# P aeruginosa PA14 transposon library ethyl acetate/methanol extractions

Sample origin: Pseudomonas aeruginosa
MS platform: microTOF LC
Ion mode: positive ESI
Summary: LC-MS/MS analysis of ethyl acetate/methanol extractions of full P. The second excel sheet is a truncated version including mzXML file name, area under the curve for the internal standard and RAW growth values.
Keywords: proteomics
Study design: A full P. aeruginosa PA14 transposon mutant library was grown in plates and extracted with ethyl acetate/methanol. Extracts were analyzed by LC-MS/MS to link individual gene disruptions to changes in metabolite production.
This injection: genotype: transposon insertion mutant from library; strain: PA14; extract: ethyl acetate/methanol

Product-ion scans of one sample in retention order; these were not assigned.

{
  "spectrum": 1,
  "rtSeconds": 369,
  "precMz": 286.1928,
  "msms": [[186.058, 100], [175.067, 79], [174.055, 35], [146.063, 22], [188.074, 21], [176.072, 20], [200.077, 15], [214.091, 12], [159.068, 12], [187.066, 10], [128.051, 9], [147.073, 8], [244.169, 8], [170.068, 7], [144.073, 7], [189.074, 7], [184.081, 6], [192.074, 6], [148.071, 6], [158.061, 6], [134.063, 6], [162.060, 6]]
}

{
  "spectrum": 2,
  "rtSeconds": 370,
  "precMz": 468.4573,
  "msms": [[368.356, 100], [311.296, 83], [369.359, 22], [328.325, 18], [102.097, 14], [370.364, 10], [283.139, 9], [209.160, 9], [286.193, 9], [123.123, 8], [353.155, 8], [85.067, 7], [113.129, 6], [393.877, 6], [312.296, 6], [139.113, 5], [267.270, 5], [394.383, 5], [466.495, 5], [175.067, 5]]
}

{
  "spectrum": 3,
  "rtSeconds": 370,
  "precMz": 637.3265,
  "msms": [[581.245, 100], [337.026, 77], [393.087, 55], [525.177, 29], [582.242, 21], [147.120, 14], [119.090, 10], [526.192, 10], [260.988, 10], [583.249, 9], [283.107, 8], [288.210, 8], [357.143, 8], [161.137, 7], [351.170, 7], [353.179, 6], [469.106, 6], [338.033, 6], [329.964, 6], [355.026, 6], [379.166, 6], [239.047, 5]]
}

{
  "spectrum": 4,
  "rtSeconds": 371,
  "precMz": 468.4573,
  "msms": [[368.358, 100], [311.299, 66], [369.364, 42], [328.323, 26], [123.123, 12], [83.091, 11], [292.198, 11], [206.083, 10], [102.097, 8], [188.076, 7], [385.297, 7], [412.380, 7], [159.080, 7], [175.151, 7], [184.206, 7], [312.300, 6], [368.777, 4]]
}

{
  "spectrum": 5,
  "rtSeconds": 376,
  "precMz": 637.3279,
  "msms": [[581.240, 100], [337.023, 70], [525.178, 47], [393.089, 38], [582.249, 30], [147.118, 16], [469.110, 13], [239.043, 10], [338.039, 10], [394.090, 9], [526.187, 8], [295.108, 8], [583.261, 8], [105.075, 6], [119.090, 5], [260.989, 5], [161.136, 5], [339.033, 4]]
}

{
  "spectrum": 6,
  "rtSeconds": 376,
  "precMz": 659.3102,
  "msms": [[526.174, 100], [183.109, 97], [93.071, 91], [228.156, 83], [334.122, 80], [392.221, 74], [391.186, 69], [495.270, 63], [163.035, 57], [289.155, 57], [337.041, 54], [656.206, 54], [314.208, 46]]
}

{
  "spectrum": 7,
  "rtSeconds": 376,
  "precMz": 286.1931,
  "msms": [[186.057, 100], [175.064, 92], [187.064, 51], [188.072, 30], [174.058, 28], [172.077, 24], [184.074, 21], [105.035, 17], [200.070, 16], [284.201, 15], [144.104, 14], [256.134, 14], [146.064, 14], [147.067, 13], [271.096, 13], [189.091, 12], [202.092, 11], [176.075, 11], [215.082, 10], [162.056, 10], [167.080, 10], [229.129, 10]]
}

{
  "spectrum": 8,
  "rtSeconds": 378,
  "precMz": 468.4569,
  "msms": [[368.350, 100], [311.298, 74], [369.359, 36], [328.318, 25], [312.293, 10], [85.067, 9], [278.173, 8], [413.364, 6], [270.184, 5], [174.047, 5], [329.327, 5], [412.380, 4], [465.318, 4]]
}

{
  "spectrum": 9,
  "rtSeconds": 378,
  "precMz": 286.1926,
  "msms": [[175.065, 100], [186.057, 95], [188.074, 43], [190.083, 32], [176.071, 29], [146.059, 26], [258.185, 25], [159.075, 19], [179.078, 17], [184.076, 15], [130.064, 14], [162.060, 14], [216.096, 13], [116.111, 12], [191.086, 12], [208.110, 12], [284.298, 12], [148.086, 11], [147.063, 11], [214.083, 11], [232.169, 11], [273.220, 10]]
}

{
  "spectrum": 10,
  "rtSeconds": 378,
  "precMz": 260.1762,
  "msms": [[175.061, 100], [176.070, 85], [147.072, 43], [186.065, 42], [172.085, 30], [189.065, 29], [244.176, 29], [181.105, 28], [134.063, 26], [177.062, 24], [159.068, 22], [158.061, 21]]
}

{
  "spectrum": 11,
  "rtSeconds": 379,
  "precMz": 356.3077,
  "msms": [[159.070, 100], [172.077, 57], [305.217, 55], [333.016, 44], [154.158, 39], [199.116, 32], [203.111, 32], [203.175, 32], [184.085, 26], [224.149, 26], [354.286, 21]]
}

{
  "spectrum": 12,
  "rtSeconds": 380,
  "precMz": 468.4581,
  "msms": [[368.355, 100], [311.294, 66], [369.353, 24], [328.327, 14], [102.092, 6], [302.175, 6], [134.100, 5], [312.298, 5], [319.228, 5], [121.101, 5], [267.270, 5], [371.375, 5], [123.123, 5], [258.158, 5], [88.085, 4], [313.311, 4], [381.217, 4], [394.307, 4]]
}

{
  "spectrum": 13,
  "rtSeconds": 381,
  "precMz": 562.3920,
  "msms": [[181.159, 100], [199.171, 70], [163.152, 69], [164.155, 16], [111.084, 15], [153.128, 14], [559.414, 10], [157.150, 9], [125.102, 8], [83.091, 8], [139.113, 7], [560.415, 7], [233.064, 7], [69.075, 7], [227.214, 7], [244.179, 6], [276.168, 6], [191.180, 6], [367.174, 6], [81.071, 6], [171.142, 6], [460.034, 6]]
}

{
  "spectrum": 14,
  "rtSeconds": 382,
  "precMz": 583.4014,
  "msms": [[286.184, 100], [437.318, 93], [438.322, 41], [239.169, 36], [385.223, 31], [368.348, 26], [386.219, 23], [357.182, 20], [187.057, 17], [123.123, 15], [267.191, 15], [369.356, 15], [394.370, 13], [509.356, 13], [176.072, 13], [186.088, 13], [242.161, 13], [270.189, 13], [315.209, 13], [328.315, 13], [198.083, 12], [312.285, 12]]
}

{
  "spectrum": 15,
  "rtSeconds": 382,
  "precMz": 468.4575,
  "msms": [[368.354, 100], [311.295, 85], [328.326, 35], [369.358, 33], [312.299, 21], [329.318, 18], [184.172, 17], [102.091, 13], [313.299, 10], [83.051, 7], [253.114, 7], [378.310, 7], [189.048, 6], [442.286, 6], [376.403, 5], [310.322, 5], [370.344, 5], [202.186, 5], [234.135, 5], [414.389, 5]]
}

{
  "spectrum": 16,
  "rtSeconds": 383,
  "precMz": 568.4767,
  "msms": [[368.354, 100], [311.297, 38], [369.362, 27], [273.113, 15], [328.334, 13], [394.363, 12], [102.091, 11], [123.121, 11], [210.092, 11], [286.182, 11], [553.350, 11], [370.368, 10], [243.154, 10], [313.311, 9], [412.342, 9], [330.173, 9], [287.186, 9], [568.481, 9], [225.067, 8], [392.916, 8], [454.242, 7], [293.343, 7]]
}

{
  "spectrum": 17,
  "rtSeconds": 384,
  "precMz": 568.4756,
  "msms": [[368.355, 100], [294.063, 50], [311.293, 41], [369.360, 32], [286.182, 19], [312.289, 15], [81.076, 13], [256.164, 11], [314.146, 11], [249.275, 10], [319.250, 10], [295.059, 9], [369.155, 9], [269.085, 9], [314.304, 9], [125.097, 8], [241.140, 8], [359.362, 8], [523.221, 8], [423.206, 8], [296.199, 8], [333.086, 8]]
}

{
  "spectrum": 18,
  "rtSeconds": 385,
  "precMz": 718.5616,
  "msms": [[577.525, 100], [578.524, 28], [239.239, 22], [339.287, 17], [674.372, 15], [313.269, 15], [232.150, 13], [110.105, 12], [191.113, 11], [497.330, 11], [183.187, 11], [340.231, 11], [478.799, 10], [282.281, 10], [415.817, 10], [177.173, 10], [447.447, 10], [579.512, 10], [309.127, 9], [471.436, 9], [280.261, 9], [391.199, 9]]
}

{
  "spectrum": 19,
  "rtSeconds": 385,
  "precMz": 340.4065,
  "msms": [[306.187, 100], [200.070, 94], [323.271, 92], [255.176, 86], [240.241, 81], [109.104, 67], [175.066, 67], [257.175, 61], [283.182, 56]]
}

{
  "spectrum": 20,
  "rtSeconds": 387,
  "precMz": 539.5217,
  "msms": [[496.296, 100], [257.255, 44], [247.244, 40], [265.257, 37], [149.136, 30], [497.306, 21], [122.107, 19], [95.086, 18], [121.103, 18], [166.168, 17], [275.257, 16], [498.334, 14], [258.148, 12], [248.243, 11], [241.260, 10], [185.160, 10], [107.090, 10], [152.187, 10], [286.186, 10], [187.003, 9], [177.173, 9], [273.093, 9]]
}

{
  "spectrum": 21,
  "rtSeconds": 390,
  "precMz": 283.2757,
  "msms": [[226.098, 100], [186.056, 31], [120.059, 29], [227.104, 26], [175.069, 19], [183.070, 17], [198.098, 13], [125.103, 12], [153.131, 12], [95.061, 11], [107.052, 11], [196.078, 9], [181.085, 8], [185.975, 8], [121.056, 8], [197.079, 7], [109.104, 7], [159.072, 7], [162.092, 7], [104.064, 7], [119.089, 7], [212.153, 7]]
}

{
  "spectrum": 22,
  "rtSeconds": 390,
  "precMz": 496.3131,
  "msms": [[475.415, 100], [340.336, 94], [253.102, 85], [269.122, 85], [364.186, 85], [381.402, 85], [494.347, 73], [191.138, 71], [157.156, 68], [339.349, 59]]
}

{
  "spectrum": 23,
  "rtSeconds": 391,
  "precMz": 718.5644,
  "msms": [[577.519, 100], [282.281, 26], [578.522, 25], [247.247, 16], [265.254, 16], [308.307, 14], [138.145, 10], [239.238, 9], [313.276, 9], [288.212, 9], [97.104, 9], [365.233, 8], [421.306, 8], [579.524, 8], [83.085, 8], [234.125, 8], [237.217, 8], [240.240, 8], [595.332, 8], [165.170, 7], [283.202, 7], [262.280, 7]]
}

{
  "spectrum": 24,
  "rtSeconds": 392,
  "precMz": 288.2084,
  "msms": [[286.183, 100], [186.059, 87], [175.065, 83], [188.070, 28], [147.070, 23], [146.063, 15], [132.046, 11], [176.076, 10], [202.093, 10], [187.059, 9], [174.059, 9], [200.067, 9], [163.060, 6], [189.079, 6], [157.109, 5], [230.105, 5], [158.069, 4], [226.130, 4], [188.172, 4], [190.074, 4]]
}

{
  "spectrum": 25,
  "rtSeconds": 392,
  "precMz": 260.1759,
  "msms": [[175.063, 100], [188.073, 23], [176.067, 21], [147.067, 20], [162.052, 20], [258.153, 20], [146.066, 13], [104.052, 11], [189.074, 9], [129.063, 9], [172.086, 9], [186.045, 8], [216.225, 7], [225.182, 7], [159.078, 6]]
}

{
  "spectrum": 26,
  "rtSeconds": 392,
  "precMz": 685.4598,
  "msms": [[327.230, 100], [261.167, 90], [489.345, 79], [606.019, 71], [436.348, 67], [295.103, 60], [385.285, 60], [670.539, 60], [288.213, 56], [484.156, 56], [398.304, 54], [465.298, 54], [401.286, 52], [419.230, 52], [456.404, 48], [483.371, 44], [666.452, 42], [683.574, 42], [281.105, 40]]
}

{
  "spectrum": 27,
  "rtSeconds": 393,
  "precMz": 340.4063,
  "msms": [[203.102, 100], [105.042, 65], [314.078, 61]]
}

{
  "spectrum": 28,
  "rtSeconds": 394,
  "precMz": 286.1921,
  "msms": [[175.064, 100], [186.059, 87], [188.076, 44], [176.071, 35], [147.066, 33], [202.088, 25], [174.057, 23], [200.070, 22], [284.308, 17], [146.065, 17], [215.125, 11], [144.042, 11], [176.910, 11], [270.195, 11], [159.071, 10], [187.059, 10], [199.107, 10], [235.150, 10], [130.071, 9], [79.040, 8], [162.062, 8], [163.052, 8]]
}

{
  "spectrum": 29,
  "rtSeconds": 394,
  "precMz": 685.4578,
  "msms": [[286.180, 100], [609.378, 95], [331.007, 84], [296.254, 68], [381.303, 65], [608.374, 65], [288.191, 57], [327.235, 54], [311.294, 51], [313.220, 51], [495.270, 51], [682.548, 38]]
}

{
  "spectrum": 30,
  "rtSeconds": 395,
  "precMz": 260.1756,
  "msms": [[175.065, 100], [147.071, 62], [163.149, 25], [146.061, 22], [176.067, 21], [189.077, 18], [188.079, 17], [174.056, 16]]
}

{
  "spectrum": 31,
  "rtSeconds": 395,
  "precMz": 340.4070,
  "msms": [[189.083, 100], [199.065, 97], [176.071, 94], [173.082, 77], [186.080, 71], [231.180, 71], [188.076, 66], [188.155, 57], [322.355, 57]]
}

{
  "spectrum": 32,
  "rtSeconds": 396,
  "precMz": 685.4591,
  "msms": [[168.004, 100], [288.195, 89], [149.127, 86], [377.289, 78], [385.145, 69], [314.224, 61], [385.233, 61], [552.344, 61], [90.980, 58], [204.111, 58], [495.269, 58], [329.153, 53], [355.313, 53], [496.262, 53]]
}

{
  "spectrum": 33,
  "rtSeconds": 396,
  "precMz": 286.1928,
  "msms": [[186.057, 100], [175.065, 58], [188.074, 18], [284.296, 16], [146.063, 16], [176.068, 14], [200.083, 11], [128.058, 11], [147.077, 11], [174.062, 7], [202.081, 7], [102.097, 6], [260.168, 6], [198.096, 6], [212.073, 6], [116.049, 5], [184.085, 5], [192.065, 5], [187.063, 5]]
}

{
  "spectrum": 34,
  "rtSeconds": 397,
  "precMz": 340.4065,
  "msms": [[322.240, 100], [254.199, 85], [240.230, 76], [283.277, 61], [188.067, 58], [259.195, 48]]
}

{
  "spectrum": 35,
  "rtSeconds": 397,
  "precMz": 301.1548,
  "msms": [[287.224, 100], [159.072, 80], [172.077, 78], [173.077, 78], [216.196, 74], [287.147, 72], [229.177, 70], [245.185, 63], [286.225, 61], [185.081, 59], [186.096, 59], [200.079, 57], [199.097, 52], [298.220, 52], [201.072, 50], [213.077, 50], [268.176, 48]]
}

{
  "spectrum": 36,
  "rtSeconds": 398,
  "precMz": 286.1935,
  "msms": [[175.065, 100], [186.059, 95], [188.070, 30], [147.070, 24], [146.063, 18], [174.059, 16], [284.305, 16], [172.079, 13], [217.200, 12], [200.079, 11], [226.110, 11], [187.061, 10], [216.102, 10], [284.190, 10], [189.073, 10], [158.058, 9], [185.089, 9], [214.087, 9], [259.151, 9], [256.868, 9], [142.068, 8], [201.077, 8]]
}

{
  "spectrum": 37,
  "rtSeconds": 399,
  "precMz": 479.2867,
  "msms": [[246.154, 100], [278.109, 71], [396.904, 69], [306.119, 66], [348.200, 66], [452.354, 57]]
}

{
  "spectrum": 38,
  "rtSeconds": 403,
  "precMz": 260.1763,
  "msms": [[175.065, 100], [186.059, 87], [188.077, 71], [216.065, 61], [176.069, 53], [146.057, 42], [187.059, 40], [147.080, 36], [159.066, 35], [190.092, 35], [258.209, 31], [204.030, 29]]
}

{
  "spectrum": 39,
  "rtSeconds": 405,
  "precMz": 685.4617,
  "msms": [[439.214, 100], [496.278, 91], [640.594, 79], [648.978, 72], [85.102, 65], [251.049, 53], [283.203, 51], [480.195, 49], [553.339, 49], [338.259, 46], [356.336, 44], [497.294, 44], [328.080, 42], [394.244, 42], [552.334, 42], [532.823, 40], [286.176, 39], [608.516, 39], [295.169, 37], [398.304, 37], [554.340, 37], [349.189, 35]]
}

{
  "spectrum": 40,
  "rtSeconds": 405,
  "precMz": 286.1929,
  "msms": [[186.057, 100], [175.067, 47], [188.072, 28], [147.080, 14], [202.086, 13], [187.055, 13], [189.083, 13], [159.064, 12], [198.092, 10], [284.202, 9], [172.077, 8], [176.073, 7], [130.071, 7], [201.082, 6]]
}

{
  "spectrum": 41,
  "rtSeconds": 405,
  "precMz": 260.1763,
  "msms": [[175.064, 100], [189.073, 59], [188.079, 50], [147.065, 33], [90.046, 28], [172.085, 27], [186.062, 26], [200.080, 26], [146.065, 25], [133.046, 22], [162.060, 21]]
}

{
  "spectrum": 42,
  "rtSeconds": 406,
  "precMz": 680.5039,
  "msms": [[495.265, 100], [607.386, 66], [439.201, 64], [552.331, 38], [551.333, 36], [663.464, 32], [496.266, 31], [383.150, 20], [384.151, 16], [608.395, 16], [553.335, 14], [495.143, 13], [296.298, 10], [440.206, 10], [217.134, 10], [643.404, 10], [163.141, 9], [281.147, 9], [302.185, 9], [307.114, 9], [327.072, 9], [363.187, 9]]
}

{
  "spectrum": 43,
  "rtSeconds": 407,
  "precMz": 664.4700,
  "msms": [[495.264, 100], [551.330, 85], [383.141, 57], [439.202, 53], [496.269, 30], [607.394, 28], [608.395, 17], [440.208, 16], [552.335, 16], [144.081, 12], [251.047, 8], [327.080, 8], [384.148, 8], [478.548, 7], [286.171, 7], [543.855, 6], [329.073, 6], [497.274, 5], [530.809, 5], [153.092, 5], [252.050, 5], [494.845, 4]]
}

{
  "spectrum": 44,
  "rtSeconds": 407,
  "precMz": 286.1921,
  "msms": [[186.058, 100], [188.074, 61], [175.064, 60], [146.062, 34], [176.071, 24], [147.075, 21], [133.054, 20], [158.056, 19], [198.119, 17], [202.093, 17], [189.074, 15], [203.093, 15], [183.075, 14], [172.069, 14], [132.048, 12], [200.081, 11], [214.083, 9], [284.336, 8]]
}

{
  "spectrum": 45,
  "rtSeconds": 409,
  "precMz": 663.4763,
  "msms": [[495.267, 100], [551.324, 63], [439.202, 46], [552.330, 31], [383.140, 28], [607.395, 24], [496.272, 21], [327.083, 13], [384.148, 11], [440.203, 9], [608.394, 7], [441.200, 6], [553.315, 5]]
}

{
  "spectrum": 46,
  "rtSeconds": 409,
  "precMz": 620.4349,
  "msms": [[166.085, 100], [89.063, 95], [240.965, 76], [579.346, 75], [377.220, 59], [393.320, 54], [354.233, 48], [362.304, 48], [548.412, 48], [212.092, 43], [340.219, 43], [144.073, 41], [243.960, 41], [409.215, 40], [483.357, 38], [485.334, 35], [600.601, 35], [331.169, 33], [578.533, 33], [361.153, 30]]
}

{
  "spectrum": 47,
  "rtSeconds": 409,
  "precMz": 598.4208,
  "msms": [[596.290, 100], [144.081, 45], [402.346, 30], [392.297, 29], [333.191, 27], [445.669, 26], [126.139, 25], [177.113, 24], [97.104, 23], [216.140, 23], [453.237, 22], [463.251, 22], [95.086, 20], [535.326, 18], [85.096, 17]]
}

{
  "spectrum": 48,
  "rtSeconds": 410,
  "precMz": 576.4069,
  "msms": [[537.312, 100], [305.073, 65], [560.403, 61], [137.136, 59], [144.081, 57], [283.192, 57], [277.228, 54], [298.155, 54], [429.286, 50], [459.404, 48], [307.114, 46], [573.431, 46], [345.163, 44], [531.470, 44], [563.002, 44], [455.329, 43], [203.120, 41], [389.147, 41], [555.751, 41], [147.111, 37], [513.420, 37], [291.120, 35]]
}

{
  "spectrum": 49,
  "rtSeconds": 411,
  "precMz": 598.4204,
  "msms": [[596.284, 100], [559.331, 39], [133.090, 32], [175.100, 32], [483.327, 32], [499.363, 32], [329.250, 31], [367.258, 28], [314.201, 26], [579.437, 23], [455.314, 21]]
}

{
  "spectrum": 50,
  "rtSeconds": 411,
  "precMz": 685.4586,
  "msms": [[650.243, 100], [496.262, 83], [439.206, 78], [333.190, 59], [173.081, 57], [550.413, 46], [549.292, 41], [610.402, 41]]
}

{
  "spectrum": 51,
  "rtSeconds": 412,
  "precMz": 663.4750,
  "msms": [[551.330, 100], [495.267, 77], [439.207, 58], [607.390, 39], [383.142, 34], [496.270, 24], [552.327, 23], [440.208, 14], [328.079, 9], [384.147, 8], [661.457, 8], [181.010, 7], [327.077, 7], [334.972, 7], [497.258, 7], [610.418, 6], [596.328, 6], [386.686, 5], [608.468, 5], [147.118, 5], [441.212, 5], [307.108, 5]]
}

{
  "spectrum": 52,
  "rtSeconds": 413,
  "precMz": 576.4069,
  "msms": [[240.971, 100], [177.121, 92], [188.112, 81], [261.063, 66], [348.842, 64], [241.130, 59], [377.070, 59], [244.118, 57], [518.514, 55], [411.150, 51], [537.301, 51], [312.081, 47], [283.176, 45], [380.170, 45], [543.243, 45], [410.150, 42], [358.347, 40], [463.236, 38], [457.315, 36], [499.390, 36]]
}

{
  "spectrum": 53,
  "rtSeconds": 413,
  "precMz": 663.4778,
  "msms": [[495.264, 100], [551.326, 69], [439.202, 48], [607.389, 41], [383.140, 28], [496.267, 28], [552.328, 25], [440.208, 16], [608.389, 9], [327.083, 8], [384.150, 6], [251.059, 5], [553.329, 5], [497.267, 5]]
}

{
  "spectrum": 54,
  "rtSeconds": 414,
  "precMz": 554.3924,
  "msms": [[260.160, 100], [552.655, 58], [95.086, 54], [551.631, 52], [177.146, 51], [536.490, 48], [261.063, 46], [123.129, 45], [286.181, 45], [178.047, 43], [272.199, 41], [274.175, 39], [419.946, 38], [437.258, 32], [265.188, 30], [270.194, 28]]
}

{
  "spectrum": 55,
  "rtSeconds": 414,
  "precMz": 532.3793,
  "msms": [[143.015, 100], [271.148, 94], [140.144, 91], [115.028, 77], [221.143, 69], [507.269, 69], [85.102, 66], [105.081, 63], [346.217, 60], [417.234, 60], [529.432, 54]]
}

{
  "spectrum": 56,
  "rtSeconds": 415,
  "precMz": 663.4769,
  "msms": [[495.268, 100], [551.328, 56], [439.205, 41], [496.269, 21], [383.143, 19], [607.390, 19], [552.333, 13], [440.201, 9], [608.397, 8], [327.075, 6], [497.270, 6], [384.139, 5]]
}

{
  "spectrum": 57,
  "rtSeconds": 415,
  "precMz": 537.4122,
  "msms": [[159.072, 100], [286.191, 90], [288.218, 61], [122.106, 58], [260.168, 56], [89.063, 53], [161.104, 42], [258.155, 42], [533.911, 39], [369.203, 34]]
}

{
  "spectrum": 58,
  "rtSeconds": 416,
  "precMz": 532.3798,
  "msms": [[234.115, 100], [143.023, 94], [105.003, 91], [140.137, 86], [89.009, 74], [285.126, 71], [274.190, 69], [229.158, 66], [481.242, 66], [133.090, 60], [177.121, 60], [530.428, 60], [314.349, 57], [361.164, 54], [529.435, 51]]
}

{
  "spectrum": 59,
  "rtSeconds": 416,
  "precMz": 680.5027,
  "msms": [[551.331, 100], [495.262, 96], [607.390, 93], [439.203, 82], [496.268, 43], [663.456, 34], [552.336, 28], [608.392, 24], [383.140, 19], [307.102, 17], [664.437, 15], [440.218, 12], [384.133, 10], [385.164, 7], [538.072, 7], [383.234, 7], [609.401, 7], [677.518, 6], [553.333, 6], [227.117, 5], [327.077, 5], [538.398, 5]]
}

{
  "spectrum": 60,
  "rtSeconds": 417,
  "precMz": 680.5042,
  "msms": [[495.265, 100], [607.393, 92], [551.326, 78], [439.206, 76], [663.453, 38], [552.325, 37], [383.142, 30], [609.413, 27], [327.087, 21], [440.206, 19], [608.394, 19], [496.268, 17], [497.279, 11], [384.153, 10], [223.044, 9], [553.343, 9], [147.114, 8], [311.305, 8], [478.449, 8], [328.113, 7], [331.215, 7], [667.223, 7]]
}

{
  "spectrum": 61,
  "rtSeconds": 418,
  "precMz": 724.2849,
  "msms": [[685.437, 100], [686.440, 35], [683.235, 14], [495.268, 6], [684.234, 4], [685.226, 4]]
}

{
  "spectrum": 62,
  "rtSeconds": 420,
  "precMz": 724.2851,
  "msms": [[685.436, 100], [686.441, 25], [683.230, 15], [685.231, 6], [684.238, 6], [551.334, 4], [495.272, 4]]
}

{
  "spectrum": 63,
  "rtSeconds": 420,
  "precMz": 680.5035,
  "msms": [[495.266, 100], [551.327, 66], [607.389, 64], [439.201, 44], [608.400, 35], [496.268, 28], [383.142, 25], [552.337, 25], [663.454, 23], [664.467, 19], [440.211, 15], [643.297, 9], [632.264, 8], [376.180, 7], [471.505, 7], [153.131, 6], [384.142, 6], [496.661, 6], [502.888, 6], [609.375, 6], [327.064, 6], [335.182, 6]]
}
